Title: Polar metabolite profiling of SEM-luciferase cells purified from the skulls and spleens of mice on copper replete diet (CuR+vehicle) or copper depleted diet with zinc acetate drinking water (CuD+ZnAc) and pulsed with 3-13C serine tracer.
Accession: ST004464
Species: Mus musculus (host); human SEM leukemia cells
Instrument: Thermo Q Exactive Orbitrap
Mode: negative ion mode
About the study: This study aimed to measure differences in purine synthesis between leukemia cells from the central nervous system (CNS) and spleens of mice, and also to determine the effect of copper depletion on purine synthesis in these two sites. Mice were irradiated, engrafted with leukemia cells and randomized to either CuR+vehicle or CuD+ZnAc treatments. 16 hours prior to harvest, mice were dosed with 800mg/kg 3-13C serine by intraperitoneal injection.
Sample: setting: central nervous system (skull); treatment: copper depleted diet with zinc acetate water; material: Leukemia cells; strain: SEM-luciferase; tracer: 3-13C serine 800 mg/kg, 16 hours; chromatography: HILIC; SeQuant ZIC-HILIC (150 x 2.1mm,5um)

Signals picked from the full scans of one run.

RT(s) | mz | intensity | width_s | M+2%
372 | 409.044 | 3.6e6 | 21 | -
373 | 129.020 | 3.8e7 | 66 | -
373 | 181.992 | 8.7e6 | 26 | -
373 | 112.988 | 3.6e6 | 13 | -
374 | 305.033 | 7.3e6 | 13 | -
375 | 261.062 | 1.6e8 | 17 | 2
375 | 105.019 | 4.9e7 | 13 | 1
375 | 171.030 | 3.0e7 | 18 | 1
375 | 99.009 | 5.5e6 | 10 | -
376 | 180.067 | 1.1e7 | 14 | -
376 | 375.075 | 4.0e6 | 13 | -
376 | 243.051 | 3.8e6 | 22 | -
376 | 201.041 | 3.6e6 | 25 | -
377 | 190.094 | 1.0e7 | 14 | -
377 | 219.032 | 6.0e6 | 10 | -
380 | 111.009 | 7.5e6 | 21 | -
380 | 130.015 | 5.3e6 | 7 | -
381 | 99.009 | 4.3e6 | 35 | -
382 | 147.030 | 1.7e7 | 70 | -
382 | 323.063 | 1.1e7 | 22 | 4
382 | 255.234 | 4.7e6 | 65 | -
383 | 135.030 | 6.6e6 | 21 | -
383 | 259.046 | 6.2e6 | 30 | -
383 | 209.031 | 4.6e6 | 74 | -
391 | 135.030 | 7.9e6 | 5 | -
391 | 145.015 | 5.0e6 | 18 | -
391 | 87.009 | 4.4e6 | 50 | -
391 | 199.983 | 3.7e6 | 77 | -
392 | 198.990 | 5.7e6 | 73 | -
397 | 130.015 | 1.1e7 | 25 | -
397 | 111.009 | 5.9e6 | 8 | -
405 | 167.021 | 4.6e6 | 15 | -
410 | 195.051 | 1.1e7 | 27 | 2
410 | 367.070 | 3.5e6 | 15 | -
411 | 94.981 | 1.1e7 | 38 | -
411 | 136.033 | 6.7e6 | 6 | -
411 | 111.009 | 5.2e6 | 12 | -
412 | 337.059 | 1.0e7 | 21 | -
412 | 130.015 | 7.7e6 | 27 | -
412 | 339.075 | 3.8e6 | 23 | -
414 | 355.053 | 4.8e6 | 27 | -
414 | 308.068 | 3.3e6 | 28 | -
415 | 163.025 | 1.3e8 | 24 | 1
415 | 165.041 | 5.0e7 | 28 | 1
415 | 173.009 | 3.7e7 | 33 | -
415 | 103.004 | 3.3e7 | 23 | -
415 | 309.064 | 1.4e7 | 23 | -
415 | 320.999 | 7.8e6 | 22 | 12
415 | 154.999 | 5.0e6 | 44 | -
417 | 307.049 | 5.9e7 | 23 | 2
417 | 306.052 | 1.4e7 | 23 | -
417 | 334.047 | 1.3e7 | 22 | -
417 | 245.044 | 8.8e6 | 24 | -
417 | 363.039 | 8.2e6 | 18 | -
417 | 381.049 | 3.8e6 | 6 | -
417 | 316.992 | 3.8e6 | 21 | -
418 | 135.030 | 2.4e8 | 28 | 1
418 | 335.044 | 5.6e7 | 21 | 2
419 | 279.054 | 6.6e7 | 25 | 2
419 | 106.996 | 5.1e6 | 66 | -
419 | 365.994 | 3.5e6 | 23 | -
420 | 278.057 | 1.4e7 | 25 | -
420 | 327.058 | 3.5e6 | 25 | -
421 | 111.009 | 4.6e6 | 5 | -
422 | 94.981 | 1.2e7 | 20 | -
426 | 190.036 | 1.7e7 | 65 | -
426 | 325.185 | 1.5e7 | 63 | 4
426 | 311.169 | 1.3e7 | 65 | -
426 | 289.996 | 9.0e6 | 32 | -
426 | 339.201 | 8.2e6 | 63 | -
426 | 297.154 | 3.9e6 | 62 | -
429 | 115.004 | 6.7e6 | 7 | -
430 | 154.015 | 5.9e6 | 18 | -
430 | 99.009 | 3.8e6 | 22 | -
433 | 96.970 | 7.1e6 | 7 | -
437 | 281.052 | 5.2e6 | 13 | -
437 | 145.008 | 4.4e6 | 9 | -
438 | 339.058 | 3.4e6 | 28 | -
440 | 309.047 | 8.4e6 | 15 | -
440 | 145.007 | 5.5e6 | 23 | -
440 | 337.042 | 5.2e6 | 32 | -
440 | 319.049 | 4.5e6 | 16 | 73
440 | 289.038 | 4.2e6 | 12 | -
445 | 96.970 | 1.1e7 | 23 | -
445 | 71.014 | 4.1e6 | 13 | -
445 | 92.928 | 3.9e6 | 31 | -
448 | 145.009 | 1.1e7 | 13 | -
449 | 255.048 | 2.7e7 | 13 | -
449 | 87.009 | 1.4e7 | 21 | -
449 | 145.019 | 8.7e6 | 22 | -
449 | 144.007 | 3.8e6 | 31 | -
449 | 144.967 | 3.6e6 | 9 | -
451 | 291.036 | 1.5e7 | 20 | -
451 | 214.997 | 6.5e6 | 23 | -
452 | 145.015 | 1.9e9 | 23 | 1
452 | 180.991 | 2.5e7 | 23 | 35
453 | 115.004 | 6.3e7 | 24 | -
453 | 161.009 | 4.5e6 | 32 | -
455 | 145.063 | 3.4e6 | 10 | -
456 | 144.968 | 3.4e6 | 11 | -
